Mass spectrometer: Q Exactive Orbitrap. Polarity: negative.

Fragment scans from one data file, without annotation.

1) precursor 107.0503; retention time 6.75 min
| m/z | rel. int. |
|---|---|
| 96.109 | 6 |
| 107.050 | 999 |
